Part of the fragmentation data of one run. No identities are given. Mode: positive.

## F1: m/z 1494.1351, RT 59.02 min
{Ion at 605.6710, int. 67; Ion at 606.6399, int. 100; Ion at 607.6352, int. 47; Ion at 746.6330, int. 40; Ion at 747.6688, int. 62; Ion at 748.6403, int. 33}

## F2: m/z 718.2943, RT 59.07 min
{Ion at 184.0690, int. 64; Ion at 339.3470, int. 20; Ion at 340.3693, int. 25; Ion at 341.3167, int. 5; Ion at 364.3027, int. 4; Ion at 378.3651, int. 98; Ion at 379.3599, int. 100; Ion at 380.3530, int. 13; Ion at 392.3713, int. 8; Ion at 393.3963, int. 7; Ion at 478.4558, int. 5; Ion at 577.6666, int. 85; Ion at 699.7285, int. 36; Ion at 700.7234, int. 12}

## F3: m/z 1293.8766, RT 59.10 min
{Ion at 539.8593, int. 10; Ion at 586.9341, int. 10; Ion at 604.7227, int. 57; Ion at 611.6084, int. 13; Ion at 643.7971, int. 20; Ion at 661.7719, int. 15; Ion at 685.6127, int. 13; Ion at 729.9297, int. 12; Ion at 852.5758, int. 9; Ion at 892.0304, int. 17; Ion at 929.0742, int. 62; Ion at 929.7139, int. 13; Ion at 930.7239, int. 10; Ion at 1012.0844, int. 11; Ion at 1079.8885, int. 16; Ion at 1091.0245, int. 100; Ion at 1132.0702, int. 10; Ion at 1144.9298, int. 14; Ion at 1202.7289, int. 10; Ion at 1217.8732, int. 11; Ion at 1276.3295, int. 26; Ion at 1277.5751, int. 11}

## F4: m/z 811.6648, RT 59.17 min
{Ion at 184.0425, int. 42; Ion at 627.6597, int. 4; Ion at 628.6624, int. 17; Ion at 751.6935, int. 20; Ion at 752.6458, int. 100; Ion at 793.8024, int. 12}

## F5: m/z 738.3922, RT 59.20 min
{Ion at 264.3188, int. 4; Ion at 361.3511, int. 22; Ion at 378.3867, int. 75; Ion at 379.0728, int. 5; Ion at 400.4070, int. 4; Ion at 482.5360, int. 12; Ion at 558.5764, int. 12; Ion at 597.7151, int. 11; Ion at 614.6869, int. 6; Ion at 615.5862, int. 4; Ion at 663.6792, int. 7; Ion at 664.5494, int. 4; Ion at 694.6185, int. 7; Ion at 695.5997, int. 100; Ion at 719.7782, int. 4; Ion at 720.6915, int. 35}

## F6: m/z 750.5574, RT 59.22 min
{Ion at 184.0730, int. 100; Ion at 185.0768, int. 28; Ion at 186.0775, int. 19; Ion at 359.2554, int. 6; Ion at 361.2739, int. 9; Ion at 387.2888, int. 15; Ion at 607.5490, int. 7; Ion at 609.5607, int. 17}

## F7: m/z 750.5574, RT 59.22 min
{Ion at 184.0878, int. 33; Ion at 185.1976, int. 7; Ion at 359.3538, int. 10; Ion at 361.3807, int. 13; Ion at 364.3239, int. 39; Ion at 387.4013, int. 13; Ion at 390.3420, int. 39; Ion at 392.3444, int. 31; Ion at 606.7692, int. 5; Ion at 607.6798, int. 42; Ion at 608.7077, int. 28; Ion at 609.7099, int. 100; Ion at 626.7351, int. 5; Ion at 649.8441, int. 5; Ion at 663.5807, int. 5; Ion at 707.7285, int. 14; Ion at 732.7264, int. 25}

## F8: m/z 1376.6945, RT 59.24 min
{Ion at 584.9673, int. 43; Ion at 594.7016, int. 19; Ion at 720.8054, int. 20; Ion at 773.6090, int. 18; Ion at 788.7256, int. 47; Ion at 790.8405, int. 60; Ion at 797.9803, int. 29; Ion at 805.6071, int. 65; Ion at 811.9316, int. 38; Ion at 869.0636, int. 33; Ion at 885.8835, int. 25; Ion at 912.7068, int. 37; Ion at 931.8500, int. 43; Ion at 1010.5515, int. 44; Ion at 1076.1244, int. 48; Ion at 1129.2583, int. 22; Ion at 1149.0485, int. 23; Ion at 1173.0012, int. 66; Ion at 1173.9216, int. 48; Ion at 1332.3837, int. 100; Ion at 1341.3783, int. 61; Ion at 1358.6212, int. 26}

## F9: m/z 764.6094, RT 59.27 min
{Ion at 184.0731, int. 100; Ion at 185.0767, int. 24; Ion at 186.0774, int. 10; Ion at 262.2527, int. 13; Ion at 764.6063, int. 4}

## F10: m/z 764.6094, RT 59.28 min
{Ion at 184.0921, int. 100; Ion at 185.0777, int. 26; Ion at 186.0448, int. 8; Ion at 262.2820, int. 25; Ion at 584.7043, int. 54; Ion at 586.7736, int. 9; Ion at 602.6970, int. 15}

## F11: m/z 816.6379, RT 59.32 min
{Ion at 184.0202, int. 100; Ion at 184.9906, int. 24; Ion at 185.9880, int. 9; Ion at 757.5997, int. 17; Ion at 773.6489, int. 7; Ion at 798.7767, int. 5}

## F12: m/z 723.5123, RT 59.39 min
{Ion at 146.9813, int. 25; Ion at 184.0729, int. 100; Ion at 185.0766, int. 31; Ion at 186.0775, int. 24; Ion at 340.3219, int. 5; Ion at 577.5109, int. 9; Ion at 599.4969, int. 7; Ion at 611.4248, int. 7; Ion at 667.4871, int. 12; Ion at 705.9538, int. 4}

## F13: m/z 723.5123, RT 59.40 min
{Ion at 184.0480, int. 72; Ion at 185.0606, int. 32; Ion at 186.0846, int. 10; Ion at 340.3935, int. 5; Ion at 364.4383, int. 5; Ion at 577.6198, int. 5; Ion at 598.7919, int. 7; Ion at 599.6409, int. 44; Ion at 608.5818, int. 8; Ion at 625.7125, int. 4; Ion at 662.9110, int. 11; Ion at 663.6436, int. 31; Ion at 664.6155, int. 100; Ion at 665.6396, int. 9; Ion at 667.5323, int. 31; Ion at 705.0380, int. 17; Ion at 705.7224, int. 28; Ion at 706.6659, int. 23}

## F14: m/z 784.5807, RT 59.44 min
{Ion at 184.1142, int. 17; Ion at 601.6827, int. 14; Ion at 643.6880, int. 92; Ion at 644.5160, int. 4; Ion at 724.8655, int. 16; Ion at 725.6929, int. 100; Ion at 741.6527, int. 10}

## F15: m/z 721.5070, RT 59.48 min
{Ion at 184.0241, int. 100; Ion at 185.0659, int. 6; Ion at 371.1083, int. 9; Ion at 579.8120, int. 14; Ion at 580.6365, int. 24}

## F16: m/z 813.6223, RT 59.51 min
{Ion at 184.0638, int. 100; Ion at 184.9781, int. 20; Ion at 628.6694, int. 26; Ion at 630.7004, int. 5; Ion at 753.7186, int. 13; Ion at 754.6780, int. 33; Ion at 795.8912, int. 15}

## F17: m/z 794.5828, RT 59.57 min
{Ion at 184.0428, int. 56; Ion at 526.5369, int. 5; Ion at 614.7596, int. 5; Ion at 653.6954, int. 100; Ion at 735.0204, int. 4; Ion at 735.6757, int. 36; Ion at 751.6683, int. 17; Ion at 776.8280, int. 5}

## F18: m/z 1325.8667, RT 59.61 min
{Ion at 466.4135, int. 10; Ion at 699.6226, int. 13; Ion at 758.8536, int. 21; Ion at 760.9080, int. 10; Ion at 788.8960, int. 100; Ion at 812.4043, int. 13; Ion at 939.8065, int. 11; Ion at 984.9954, int. 10; Ion at 1003.8213, int. 11; Ion at 1039.8151, int. 15; Ion at 1046.1375, int. 13; Ion at 1052.1582, int. 12; Ion at 1117.1555, int. 15; Ion at 1153.8146, int. 20; Ion at 1219.8728, int. 9; Ion at 1237.1171, int. 11; Ion at 1248.1775, int. 21; Ion at 1263.4119, int. 12; Ion at 1276.6625, int. 18; Ion at 1279.0823, int. 13; Ion at 1293.7776, int. 11; Ion at 1308.3563, int. 39}

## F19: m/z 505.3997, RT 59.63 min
{Ion at 151.1468, int. 6; Ion at 165.1742, int. 4; Ion at 193.2195, int. 7; Ion at 239.1951, int. 4; Ion at 281.1992, int. 6; Ion at 309.2540, int. 5; Ion at 323.3541, int. 5; Ion at 379.4281, int. 7; Ion at 417.2957, int. 4; Ion at 421.4899, int. 7; Ion at 445.3864, int. 6; Ion at 447.4734, int. 7; Ion at 473.4729, int. 6; Ion at 487.5689, int. 100; Ion at 488.5682, int. 7; Ion at 497.1734, int. 5}

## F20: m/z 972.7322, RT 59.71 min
{Ion at 97.1035, int. 7; Ion at 106.8941, int. 10; Ion at 114.1288, int. 7; Ion at 142.9819, int. 7; Ion at 176.9152, int. 7; Ion at 184.0728, int. 77; Ion at 210.1496, int. 6; Ion at 226.2659, int. 7; Ion at 227.2002, int. 10; Ion at 264.2681, int. 100; Ion at 282.2781, int. 21; Ion at 283.2628, int. 9; Ion at 414.7505, int. 7; Ion at 457.0215, int. 7; Ion at 494.2900, int. 7; Ion at 531.5563, int. 7; Ion at 605.5280, int. 9; Ion at 630.6125, int. 9; Ion at 972.7192, int. 73}

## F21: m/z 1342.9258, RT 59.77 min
{Ion at 554.8163, int. 38; Ion at 558.5109, int. 35; Ion at 584.2881, int. 29; Ion at 707.9726, int. 27; Ion at 764.1707, int. 57; Ion at 801.9171, int. 70; Ion at 877.2369, int. 32; Ion at 880.8419, int. 39; Ion at 907.9667, int. 24; Ion at 993.1379, int. 24; Ion at 1052.0480, int. 100; Ion at 1066.2889, int. 97; Ion at 1070.9702, int. 31; Ion at 1140.0952, int. 24; Ion at 1234.9037, int. 24; Ion at 1282.3287, int. 39; Ion at 1284.5427, int. 35; Ion at 1285.3182, int. 50; Ion at 1299.7546, int. 54; Ion at 1310.9126, int. 53; Ion at 1325.1068, int. 57; Ion at 1335.1433, int. 67}

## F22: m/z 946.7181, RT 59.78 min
{Ion at 154.8382, int. 7; Ion at 174.1842, int. 6; Ion at 184.0734, int. 39; Ion at 220.0729, int. 5; Ion at 251.0195, int. 6; Ion at 252.2677, int. 7; Ion at 264.2680, int. 100; Ion at 286.3326, int. 7; Ion at 370.7429, int. 6; Ion at 377.3570, int. 6; Ion at 467.1474, int. 7; Ion at 468.4706, int. 6; Ion at 518.4491, int. 6; Ion at 604.5941, int. 11; Ion at 705.4876, int. 6; Ion at 926.6116, int. 7; Ion at 930.1776, int. 6}

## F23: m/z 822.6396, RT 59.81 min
{Ion at 184.0578, int. 63; Ion at 681.7179, int. 100; Ion at 762.7378, int. 9; Ion at 763.7007, int. 30}

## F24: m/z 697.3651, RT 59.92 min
{Ion at 305.3538, int. 18; Ion at 323.3764, int. 100; Ion at 340.0927, int. 27; Ion at 566.8201, int. 11; Ion at 678.8961, int. 8; Ion at 680.2938, int. 91}

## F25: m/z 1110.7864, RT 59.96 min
{Ion at 350.4036, int. 22; Ion at 440.3227, int. 15; Ion at 484.3999, int. 16; Ion at 500.3673, int. 27; Ion at 502.2118, int. 39; Ion at 506.1868, int. 25; Ion at 544.5911, int. 15; Ion at 624.8069, int. 27; Ion at 750.8699, int. 17; Ion at 843.2247, int. 31; Ion at 870.9448, int. 22; Ion at 909.8960, int. 18; Ion at 918.9944, int. 18; Ion at 968.7438, int. 25; Ion at 1005.0426, int. 18; Ion at 1013.0171, int. 15; Ion at 1022.0077, int. 16; Ion at 1051.2333, int. 25; Ion at 1067.1039, int. 17; Ion at 1076.0178, int. 47; Ion at 1078.9283, int. 15; Ion at 1093.1737, int. 100}

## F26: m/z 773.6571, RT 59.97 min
{Ion at 184.0634, int. 79; Ion at 184.8817, int. 5; Ion at 631.7053, int. 7; Ion at 632.7125, int. 100; Ion at 755.8063, int. 16}

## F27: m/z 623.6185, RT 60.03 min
{Ion at 300.2769, int. 5; Ion at 565.6465, int. 100; Ion at 567.3996, int. 25; Ion at 604.7142, int. 11; Ion at 605.6531, int. 36; Ion at 606.6625, int. 14}

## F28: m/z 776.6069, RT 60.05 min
{Ion at 184.0680, int. 71; Ion at 185.0428, int. 5; Ion at 385.3363, int. 33; Ion at 392.3372, int. 100; Ion at 591.6509, int. 14; Ion at 733.6671, int. 12; Ion at 758.6912, int. 21}

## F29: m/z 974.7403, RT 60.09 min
{Ion at 630.8492, int. 8; Ion at 631.7904, int. 12; Ion at 632.7393, int. 21; Ion at 650.7500, int. 7; Ion at 956.8491, int. 100; Ion at 957.8516, int. 5}

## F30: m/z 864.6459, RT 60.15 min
{Ion at 184.0122, int. 100; Ion at 679.6676, int. 13; Ion at 805.7352, int. 6; Ion at 846.8385, int. 10}

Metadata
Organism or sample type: Homo sapiens
Instrument: LTQ Orbitrap Velos
Preparation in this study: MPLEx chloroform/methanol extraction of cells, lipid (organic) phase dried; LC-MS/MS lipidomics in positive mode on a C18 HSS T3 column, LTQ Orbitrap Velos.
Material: primary lung fibroblasts
Time: 48 h
Method: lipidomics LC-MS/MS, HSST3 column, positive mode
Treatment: icMERS-CoV infection
Project: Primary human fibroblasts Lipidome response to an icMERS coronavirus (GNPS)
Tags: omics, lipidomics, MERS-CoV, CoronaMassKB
